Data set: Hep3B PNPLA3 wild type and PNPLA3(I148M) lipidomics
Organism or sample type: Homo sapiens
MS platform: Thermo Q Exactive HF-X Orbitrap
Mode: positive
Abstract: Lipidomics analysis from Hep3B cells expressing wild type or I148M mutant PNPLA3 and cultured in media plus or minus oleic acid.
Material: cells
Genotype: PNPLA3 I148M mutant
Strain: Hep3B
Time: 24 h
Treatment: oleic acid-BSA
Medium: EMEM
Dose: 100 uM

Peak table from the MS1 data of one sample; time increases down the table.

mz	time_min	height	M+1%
243.211	22.24	2.5e6	18
918.884	22.24	2.5e6	57
725.688	22.24	2.0e6	-
257.226	22.24	2.0e6	22
215.180	22.24	1.8e6	-
287.273	22.24	1.7e6	26
752.691	22.24	1.6e6	59
259.242	22.24	1.4e6	-
679.637	22.24	1.4e6	49
233.226	22.24	1.2e6	-
247.242	22.24	1.2e6	-
273.257	22.24	1.2e6	-
203.179	22.24	1.2e6	-
229.195	22.24	1.1e6	-
282.279	22.24	1.1e6	-
219.211	22.24	1.0e6	-
1005.857	22.24	9.8e5	-
217.195	22.24	9.0e5	-
201.164	22.24	8.6e5	-
261.258	22.24	8.0e5	-
403.233	22.24	7.4e5	-
205.195	22.24	7.0e5	-
1396.227	22.24	6.8e5	96
419.316	22.26	3.1e6	30
723.678	22.26	2.1e6	46
313.143	22.26	1.5e6	-
658.510	22.26	1.4e6	-
256.263	22.26	8.6e5	-
1431.326	22.26	7.5e5	66
876.801	22.28	7.9e6	63
892.869	22.28	4.3e6	61
874.786	22.28	3.7e6	54
848.770	22.28	3.6e6	65
850.785	22.28	3.0e6	65
1693.576	22.28	2.3e6	110
822.755	22.28	2.2e6	-
1401.313	22.28	2.2e6	114
930.846	22.28	1.6e6	62
1062.941	22.28	1.0e6	81
824.767	22.28	8.9e5	-
285.242	22.28	7.7e5	-
739.573	22.28	6.8e5	56
922.879	22.29	6.9e6	72
748.696	22.29	3.6e6	51
619.602	22.29	1.2e6	53
1036.926	22.29	1.0e6	71
1041.956	22.31	8.5e6	71
1070.968	22.31	5.4e6	75
715.660	22.31	3.5e6	50
1035.872	22.31	3.2e6	79
1065.960	22.31	2.8e6	-
1056.989	22.31	1.6e6	103
1024.467	22.31	1.1e6	-
604.538	22.31	1.1e6	58
1005.550	22.31	1.0e6	-
1667.560	22.31	8.8e5	113
663.640	22.31	8.1e5	-
1055.971	22.31	7.8e5	-
1025.483	22.31	7.7e5	-
1006.539	22.31	7.6e5	-
253.731	22.31	6.9e5	-
1986.837	22.32	1.4e6	91
989.021	22.32	1.2e6	-
998.083	22.32	8.1e5	73
1040.956	22.33	4.6e6	-
1038.941	22.33	3.7e6	76
866.853	22.33	1.8e6	62
1046.962	22.33	1.7e6	-
577.519	22.33	1.7e6	-
1960.825	22.33	1.2e6	-
593.587	22.33	1.1e6	-
713.655	22.33	9.2e5	-
343.173	22.33	6.2e5	-
747.662	22.35	1.2e6	-
979.898	22.35	9.1e5	-
214.457	22.35	7.3e5	-
383.367	22.36	2.8e6	30
1427.328	22.36	2.2e6	130
1363.296	22.36	1.5e6	107
739.703	22.36	8.0e5	-
779.668	22.36	7.8e5	-
670.650	22.38	6.7e6	51
1306.240	22.38	3.7e6	109
1328.219	22.38	2.9e6	106
1980.837	22.38	1.3e6	150
243.211	22.38	1.2e6	-
257.226	22.38	9.4e5	-
215.179	22.38	9.1e5	-
259.242	22.38	8.1e5	-
229.195	22.38	7.2e5	-
1615.525	22.38	7.1e5	-
371.315	22.38	6.9e5	-
247.242	22.38	6.3e5	-
800.728	22.39	1.7e6	-
287.273	22.39	8.0e5	-
214.452	22.39	7.5e5	-
1380.297	22.39	7.2e5	-
1021.958	22.39	7.0e5	-
1006.862	22.39	6.7e5	-
603.535	22.41	2.1e6	-
1641.544	22.41	1.8e6	118
1647.503	22.41	6.9e5	-
1044.953	22.42	5.6e6	85
689.644	22.42	4.5e6	52
1009.856	22.42	3.6e6	81
1012.926	22.42	2.9e6	75
1030.968	22.42	2.1e6	58
1959.819	22.42	9.8e5	121
1616.531	22.42	8.9e5	59
990.026	22.42	7.4e5	-
1933.804	22.44	1.3e6	135
577.519	22.45	2.9e6	36
1092.989	22.45	9.1e5	64
1067.973	22.45	6.9e5	-
1018.937	22.47	6.1e6	83
663.629	22.47	2.3e6	44
1907.790	22.47	1.2e6	149
1028.961	22.48	4.7e6	72
801.731	22.50	1.2e6	-
906.886	22.50	6.6e5	76
941.851	22.51	4.1e6	67
992.922	22.51	2.6e6	52
957.825	22.51	1.2e6	65
551.504	22.51	8.6e5	46
826.743	22.53	1.4e6	53
760.689	22.56	8.2e5	-
1283.069	22.59	6.2e5	90
998.892	22.62	7.5e5	61
1058.968	22.62	7.2e5	68
850.785	22.64	4.1e6	49
874.786	22.64	3.8e6	64
848.770	22.64	3.5e6	65
930.849	22.64	1.9e6	72
822.754	22.64	1.9e6	60
1007.899	22.64	1.4e6	72
824.769	22.64	1.4e6	43
703.654	22.64	8.9e5	33
907.773	22.64	8.2e5	-
881.758	22.64	7.9e5	-
603.535	22.64	7.2e5	49
900.802	22.64	7.0e5	-
901.804	22.64	6.6e5	-
946.916	22.67	3.1e6	72
750.713	22.67	2.7e6	64
1047.929	22.67	1.7e6	68
1483.392	22.67	1.1e6	118
1099.000	22.67	7.7e5	68
1032.953	22.67	6.2e5	72
1069.988	22.68	1.2e6	68
981.884	22.68	1.1e6	65
1263.188	22.70	1.4e6	91
1068.989	22.70	6.9e5	-
920.901	22.71	5.3e6	64
647.634	22.71	1.3e6	44
950.911	22.73	5.7e6	66
1212.990	22.74	1.7e6	77
1092.990	22.74	7.5e5	72
729.659	22.76	2.7e6	51
1436.311	22.76	2.5e6	109
780.723	22.76	1.3e6	47
1076.015	22.76	1.2e6	88
1414.332	22.76	8.0e5	131
257.226	22.76	6.5e5	-
243.211	22.76	6.3e5	-
287.273	22.76	6.1e5	-
894.885	22.78	2.2e6	64
621.620	22.78	1.3e6	46
760.675	22.78	9.0e5	-
1066.974	22.78	7.4e5	63
752.712	22.78	6.4e5	-
1457.376	22.79	1.4e6	125
776.728	22.79	1.0e6	78
750.713	22.81	1.6e6	-
603.535	22.85	6.5e5	30
1059.002	22.85	6.4e5	61
1021.914	22.87	4.2e6	72
1072.984	22.87	2.3e6	77
1037.888	22.87	1.4e6	67
717.673	22.87	8.0e5	52
802.743	22.87	6.1e5	50
1046.969	22.90	2.1e6	63
1027.912	22.90	8.8e5	-
995.898	22.91	3.6e6	73
1011.868	22.91	1.2e6	71
577.519	22.91	6.9e5	43
369.352	22.95	7.5e6	32
1379.328	22.95	1.6e6	110
726.691	22.95	7.6e5	-
969.883	22.96	1.9e6	69
1020.954	22.96	1.0e6	67
1030.975	23.07	1.4e6	69
1071.005	23.10	2.8e6	84
1004.958	23.13	2.1e6	75
1331.250	23.18	2.3e6	106
1241.021	23.18	8.8e5	98
778.745	23.21	7.7e5	-
978.942	23.22	1.3e6	73
948.930	23.22	9.7e5	54
760.689	23.24	8.6e5	-
1044.990	23.30	3.8e6	79
